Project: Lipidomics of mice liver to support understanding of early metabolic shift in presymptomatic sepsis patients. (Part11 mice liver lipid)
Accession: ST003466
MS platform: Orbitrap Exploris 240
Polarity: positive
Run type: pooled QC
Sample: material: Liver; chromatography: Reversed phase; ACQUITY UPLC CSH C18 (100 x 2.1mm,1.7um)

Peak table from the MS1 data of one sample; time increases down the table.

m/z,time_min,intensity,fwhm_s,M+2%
1136.344,14.03,7.4e5,4,-
1177.384,14.03,7.2e5,3,-
1264.367,14.03,7.1e5,4,-
1195.232,14.03,5.8e5,10,-
876.266,14.03,5.4e5,3,-
1140.733,14.03,5.3e5,3,-
1347.238,14.03,3.9e5,5,-
570.458,14.03,3.2e5,9,-
1117.339,14.04,2.1e6,12,66
1095.216,14.04,1.7e6,5,-
1198.140,14.04,1.7e6,5,-
1161.183,14.04,1.5e6,5,44
1159.184,14.04,1.1e6,5,-
1040.254,14.04,9.2e5,3,-
622.613,14.04,8.1e5,3,-
666.687,14.04,8.0e5,5,-
1071.131,14.04,5.2e5,3,-
638.656,14.04,4.8e5,12,-
624.236,14.04,3.6e5,11,-
1344.243,14.04,3.6e5,9,-
724.534,14.04,3.5e5,11,-
1085.239,14.04,3.4e5,3,-
593.598,14.05,9.0e5,5,-
1185.161,14.05,6.1e5,3,-
1190.379,14.05,4.7e5,3,-
1294.298,14.05,4.3e5,3,-
438.379,14.05,3.7e5,10,-
966.226,14.06,2.3e6,4,92
1480.242,14.06,9.0e5,11,-
1476.244,14.06,8.6e5,12,-
300.145,14.06,5.8e5,13,-
1132.274,14.06,4.4e5,6,-
1023.288,14.06,4.1e5,3,-
964.252,14.07,4.3e5,3,-
269.226,14.08,1.4e6,4,-
1296.354,14.09,3.9e5,3,-
751.561,14.09,3.4e5,9,-
1158.289,14.10,3.6e6,4,104
634.614,14.10,3.0e6,4,18
656.596,14.10,2.0e6,4,-
664.457,14.10,1.5e6,57,-
1137.172,14.10,1.4e6,5,96
1140.211,14.10,1.3e6,5,-
616.603,14.10,8.6e5,4,-
1165.283,14.10,7.9e5,6,-
1100.217,14.10,7.4e5,4,68
707.702,14.10,6.8e5,5,-
1142.197,14.10,6.2e5,4,-
1298.344,14.10,6.0e5,5,61
1307.291,14.10,5.4e5,5,-
648.629,14.10,4.8e5,4,-
758.222,14.10,3.9e5,10,-
666.640,14.10,3.4e5,4,-
1463.212,14.10,3.4e5,8,-
1190.310,14.11,2.3e6,5,103
1262.355,14.11,1.5e6,3,-
1250.228,14.11,1.5e6,6,-
1143.266,14.11,1.1e6,3,-
1052.371,14.11,1.1e6,4,90
1142.260,14.11,9.4e5,5,-
1155.182,14.11,6.9e5,5,-
982.255,14.11,6.4e5,3,85
985.245,14.11,6.1e5,4,-
1334.215,14.11,5.7e5,12,-
1117.082,14.11,5.3e5,3,-
701.410,14.11,5.0e5,12,-
1227.221,14.11,5.0e5,3,107
1421.273,14.11,4.3e5,8,-
1289.189,14.11,4.0e5,5,-
610.184,14.11,3.9e5,10,-
1306.291,14.11,3.3e5,5,-
590.587,14.11,3.2e5,3,-
1355.255,14.13,1.8e6,8,56
1354.254,14.13,1.3e6,14,-
608.598,14.13,1.1e6,4,-
630.579,14.13,1.1e6,4,-
1157.183,14.13,8.9e5,6,-
1416.279,14.13,6.2e5,7,-
1038.352,14.13,5.6e5,3,-
1152.312,14.13,3.1e5,7,-
1024.341,14.14,1.3e6,4,93
1462.214,14.14,3.3e5,7,-
685.204,14.14,3.2e5,9,-
1219.257,14.15,3.5e6,3,-
1202.225,14.15,1.5e6,3,-
1182.415,14.15,1.2e6,3,88
771.259,14.15,1.1e6,3,-
1294.286,14.15,8.9e5,4,110
1144.180,14.15,7.0e5,3,-
1162.185,14.15,5.5e5,3,-
1481.241,14.15,5.4e5,8,-
1372.270,14.15,5.1e5,6,-
1312.299,14.15,4.6e5,11,-
820.664,14.15,4.6e5,3,-
1348.157,14.15,4.3e5,6,-
798.682,14.15,3.9e5,3,-
228.105,14.15,3.7e5,10,-
1335.189,14.15,3.6e5,3,-
274.274,14.15,3.2e5,10,-
1071.131,14.15,3.1e5,4,-
1224.301,14.16,4.2e6,3,-
888.303,14.16,2.0e6,3,77
685.436,14.16,1.2e6,14,-
770.257,14.16,1.1e6,3,-
371.241,14.16,3.5e5,10,-
1310.298,14.17,7.3e5,6,-
1253.333,14.17,6.0e5,3,-
1446.380,14.18,1.3e6,7,-
723.531,14.18,1.0e6,14,-
681.484,14.18,9.8e5,14,-
1386.289,14.19,4.2e6,5,-
1280.366,14.19,3.4e6,7,107
758.258,14.19,2.2e6,4,-
227.452,14.19,9.2e5,5,-
1118.339,14.19,7.9e5,6,-
1444.377,14.19,6.3e5,10,-
1260.323,14.20,4.5e6,3,46
1321.379,14.20,4.1e6,3,-
203.086,14.20,3.9e6,3,-
1296.103,14.20,3.0e6,3,-
1335.394,14.20,3.0e6,5,-
359.029,14.20,2.9e6,3,-
355.070,14.20,2.4e6,3,-
299.062,14.20,2.2e6,5,-
268.978,14.20,2.2e6,3,-
1279.341,14.20,1.8e6,3,-
1310.379,14.20,1.7e6,3,-
324.097,14.20,1.3e6,3,-
1285.361,14.20,9.3e5,6,-
445.120,14.20,9.3e5,5,-
565.566,14.20,9.2e5,6,-
429.089,14.20,9.1e5,3,-
324.596,14.20,8.9e5,3,-
1268.342,14.20,8.6e5,10,-
1295.523,14.21,4.7e6,3,81
1296.625,14.21,2.6e6,4,-
1259.325,14.21,2.2e6,3,-
1320.380,14.21,1.7e6,3,-
371.101,14.21,1.5e6,4,-
285.010,14.21,1.5e6,4,-
323.847,14.21,1.4e6,3,-
323.597,14.21,1.2e6,4,-
324.346,14.21,1.1e6,4,-
837.682,14.22,2.4e6,6,-
323.585,14.22,9.3e5,4,-
1150.312,14.23,1.0e6,5,-
1413.377,14.23,1.0e6,3,-
1160.348,14.24,2.2e6,3,108
1356.322,14.24,1.7e6,6,-
1284.364,14.24,1.6e6,8,-
1447.257,14.24,6.5e5,6,-
687.514,14.25,1.1e6,4,-
723.532,14.25,7.3e5,3,-
1192.256,14.25,7.0e5,8,-
597.545,14.25,5.7e5,3,-
341.305,14.25,4.0e5,4,-
677.485,14.25,4.0e5,3,-
642.603,14.26,1.3e6,3,-
656.619,14.26,1.2e6,3,-
1308.302,14.26,7.9e5,5,-
1368.271,14.26,5.7e5,10,-
705.502,14.26,5.1e5,5,-
313.274,14.26,5.0e5,3,-
1084.306,14.28,1.4e6,3,87
647.459,14.28,8.5e5,6,-
1287.275,14.28,5.8e5,7,-
1000.295,14.28,4.0e5,7,-
1392.185,14.28,3.9e5,5,-
709.516,14.28,3.3e5,11,-
1113.340,14.29,2.8e6,3,-
1112.340,14.29,2.5e6,5,-
778.590,14.29,1.9e6,8,18
1099.326,14.29,1.2e6,4,78
1117.515,14.29,1.1e6,4,-
1123.242,14.29,1.1e6,8,-
1098.323,14.29,7.1e5,5,-
684.203,14.29,4.6e5,8,-
638.656,14.29,4.4e5,14,-
1115.194,14.30,2.4e6,3,-
299.062,14.30,2.2e6,3,-
640.587,14.30,1.4e6,5,-
1155.381,14.30,1.4e6,3,-
1037.269,14.30,1.1e6,4,-
1146.263,14.30,1.0e6,9,-
548.504,14.30,8.9e5,41,-
1333.222,14.30,7.5e5,16,-
661.517,14.30,7.5e5,3,-
1178.303,14.30,6.0e5,4,-
1355.340,14.30,4.9e5,6,-
279.093,14.30,4.4e5,3,-
278.593,14.30,4.4e5,3,-
1253.332,14.30,4.1e5,10,-
1156.394,14.31,3.5e6,3,84
671.559,14.31,1.6e6,4,-
359.029,14.31,1.6e6,4,-
355.070,14.31,1.5e6,3,-
666.603,14.31,1.4e6,4,-
645.543,14.31,1.4e6,5,-
1038.270,14.31,1.4e6,3,97
1141.367,14.31,1.3e6,3,-
268.978,14.31,1.2e6,4,-
1160.285,14.31,7.5e5,8,-
225.043,14.31,6.1e5,3,-
721.595,14.31,6.0e5,4,-
1140.370,14.31,5.8e5,3,-
1341.332,14.31,5.2e5,4,-
716.639,14.31,5.2e5,4,-
1459.315,14.31,3.9e5,7,-
554.176,14.31,3.2e5,16,-
749.548,14.32,3.8e6,3,-
1186.359,14.32,2.2e6,3,-
1115.483,14.32,2.0e6,3,-
765.522,14.32,1.5e6,4,-
727.566,14.32,1.1e6,4,-
801.658,14.32,9.5e5,3,-
767.526,14.32,4.0e5,3,-
777.234,14.32,3.9e5,8,-
361.366,14.32,3.9e5,12,-
772.624,14.33,1.5e6,4,-
1010.323,14.33,1.4e6,3,104
786.640,14.33,1.1e6,4,-
800.655,14.33,1.0e6,3,-
224.128,14.33,4.4e5,35,-
1124.237,14.33,4.2e5,4,-
942.349,14.33,4.2e5,3,-
950.285,14.33,4.1e5,3,-
1280.303,14.34,1.6e6,3,-
1338.383,14.34,6.5e5,4,-
1336.385,14.34,3.7e5,3,-
1355.361,14.35,9.6e5,3,-
707.703,14.36,3.0e6,4,17
1370.272,14.36,7.2e5,10,-
738.598,14.36,5.6e5,3,-
1482.240,14.36,4.3e5,10,-
686.585,14.37,4.4e6,4,16
1318.232,14.37,2.6e6,3,49
1479.243,14.37,1.8e6,25,-
772.275,14.37,1.6e6,4,58
693.688,14.37,9.0e5,4,-
749.749,14.37,5.0e5,3,-
735.734,14.37,4.4e5,3,-
1162.283,14.37,3.7e5,5,-
732.581,14.37,3.3e5,4,-
1355.255,14.38,9.4e5,9,40
1292.212,14.38,9.1e5,3,-
1283.370,14.38,3.6e5,3,-
1280.374,14.38,3.6e5,3,-
1298.283,14.38,3.2e5,4,-
892.244,14.40,4.1e6,4,74
604.603,14.40,3.9e6,4,14
695.703,14.40,2.8e6,4,16
1177.210,14.40,8.9e5,4,73
1224.345,14.40,8.3e5,7,-
681.687,14.40,6.3e5,3,-
1235.271,14.40,4.1e5,3,-
1075.305,14.40,3.5e5,5,-
948.306,14.40,3.2e5,3,-
660.569,14.41,1.2e6,4,-
1233.275,14.41,7.3e5,5,-
1176.211,14.41,7.2e5,5,-
1356.338,14.41,6.9e5,5,-
812.697,14.41,6.8e5,4,-
1306.400,14.41,6.7e5,7,-
834.680,14.41,6.6e5,3,-
1232.272,14.41,5.8e5,5,-
990.408,14.41,4.8e5,3,-
1480.241,14.42,1.3e6,20,-
666.604,14.42,5.1e5,3,-
656.583,14.42,3.6e5,8,-
1325.322,14.43,4.5e6,18,-
906.260,14.43,4.4e6,3,75
1263.357,14.43,3.4e6,4,82
1262.356,14.43,2.3e6,4,-
1476.243,14.43,1.4e6,20,-
1475.340,14.43,1.2e6,31,-
1256.437,14.43,7.5e5,3,-
526.431,14.43,5.5e5,10,-
698.255,14.43,3.4e5,17,-
220.935,14.43,3.3e5,24,-
758.222,14.43,3.3e5,15,-
1099.218,14.43,3.2e5,7,-
1395.398,14.44,2.7e6,4,-
1409.410,14.44,2.1e6,5,-
1394.400,14.44,1.3e6,3,-
1388.287,14.44,1.2e6,15,-
1112.339,14.44,9.8e5,3,-
1328.319,14.44,8.5e5,16,-
342.720,14.44,7.0e5,3,-
225.043,14.44,5.8e5,4,-
1084.303,14.44,4.7e5,5,-
570.458,14.44,4.6e5,7,-
1249.335,14.44,4.3e5,8,71
304.300,14.44,4.3e5,8,-
239.149,14.44,4.3e5,7,-
1086.306,14.44,4.1e5,7,-
1236.319,14.44,4.1e5,9,-
496.421,14.44,3.6e5,8,-
512.416,14.44,3.5e5,14,-
1369.212,14.45,4.6e6,3,88
1389.308,14.45,4.2e6,4,-
1368.164,14.45,3.6e6,4,-
359.029,14.45,2.3e6,3,-
1369.102,14.45,2.1e6,3,-
1333.348,14.45,2.1e6,3,-
1354.360,14.45,1.8e6,3,-
299.062,14.45,1.8e6,4,-
285.010,14.45,1.7e6,4,-
355.070,14.45,1.7e6,4,-
1473.339,14.45,1.6e6,29,-
268.978,14.45,1.3e6,4,-
1353.357,14.45,1.2e6,3,-
1126.389,14.45,1.2e6,3,89
1372.096,14.45,1.1e6,3,-
445.120,14.45,8.0e5,4,-
429.089,14.45,7.7e5,4,-
1420.392,14.45,7.7e5,3,88
342.103,14.45,7.4e5,3,-
342.353,14.45,7.2e5,4,-
818.264,14.45,7.1e5,4,-
342.603,14.45,6.5e5,4,-
342.470,14.45,6.2e5,3,-
1382.396,14.45,6.0e5,5,-
1438.457,14.45,5.9e5,3,-
343.101,14.45,4.6e5,3,-
1010.165,14.45,4.6e5,3,-
1462.212,14.45,4.6e5,8,-
342.089,14.45,4.3e5,3,-
342.589,14.45,4.1e5,4,-
343.088,14.45,4.1e5,3,-
748.546,14.45,4.0e5,5,-
1349.155,14.45,3.8e5,9,-
1419.384,14.45,3.8e5,4,-
1460.314,14.45,3.6e5,12,-
341.018,14.45,3.5e5,3,-
1423.272,14.45,3.5e5,14,-
227.451,14.45,3.5e5,4,-
354.285,14.45,3.1e5,8,-
1369.559,14.46,3.2e6,4,68
1371.602,14.46,3.1e6,4,36
1368.605,14.46,2.9e6,4,-
203.086,14.46,1.6e6,4,-
1369.666,14.46,1.4e6,4,-
1440.459,14.46,9.4e5,3,-
1100.215,14.46,6.6e5,7,75
308.026,14.46,6.0e5,3,-
342.852,14.46,5.7e5,4,-
342.339,14.46,5.4e5,4,-
702.214,14.46,4.5e5,18,-
484.384,14.46,4.4e5,8,-
850.251,14.46,4.3e5,7,-
682.180,14.46,3.2e5,6,-
1383.397,14.47,8.7e5,4,57
1477.342,14.47,4.4e5,7,-
759.899,14.47,3.7e5,3,-
440.358,14.47,3.2e5,14,-
1472.340,14.48,8.5e5,25,-
829.716,14.48,3.7e5,8,-
1103.213,14.48,3.6e5,8,-
1252.230,14.48,3.4e5,13,-
647.458,14.49,3.7e5,5,-
1040.245,14.52,6.2e5,3,87
1352.429,14.52,4.1e5,5,-
592.676,14.53,2.2e6,5,9
1234.362,14.53,1.2e6,3,-
1289.187,14.53,3.6e5,10,-
1429.349,14.53,3.5e5,4,-
1262.393,14.54,8.1e5,3,-
1265.394,14.54,7.3e5,3,-
963.323,14.55,9.6e5,3,59
962.321,14.55,9.0e5,4,-
1294.285,14.55,5.8e5,18,-
1329.316,14.55,4.6e5,23,-
1250.232,14.55,3.3e5,5,-
650.645,14.56,1.8e6,4,-
524.459,14.56,1.4e6,5,-
672.627,14.56,1.1e6,4,-
1322.322,14.57,4.4e6,18,-
1413.374,14.57,1.1e6,15,-
1361.308,14.57,9.7e5,25,-
844.277,14.57,8.7e5,3,72
549.507,14.57,3.9e5,25,-
558.421,14.57,3.3e5,12,-
1326.322,14.58,3.1e6,18,-
1111.291,14.58,1.1e6,2,-
1215.387,14.58,9.0e5,4,-
1429.379,14.58,7.6e5,3,-
624.629,14.58,5.3e5,5,-
1173.350,14.58,5.3e5,3,108
1482.241,14.58,4.2e5,14,-
723.532,14.58,3.7e5,8,-
227.451,14.58,3.3e5,5,-
297.348,14.58,3.3e5,3,-
730.536,14.58,3.2e5,8,-
1216.402,14.59,4.8e6,3,92
1230.412,14.59,2.5e6,4,102
1356.321,14.59,2.1e6,9,-
203.086,14.59,1.3e6,4,-
1112.288,14.59,1.2e6,3,73
1229.400,14.59,1.1e6,4,-
359.028,14.59,9.6e5,4,-
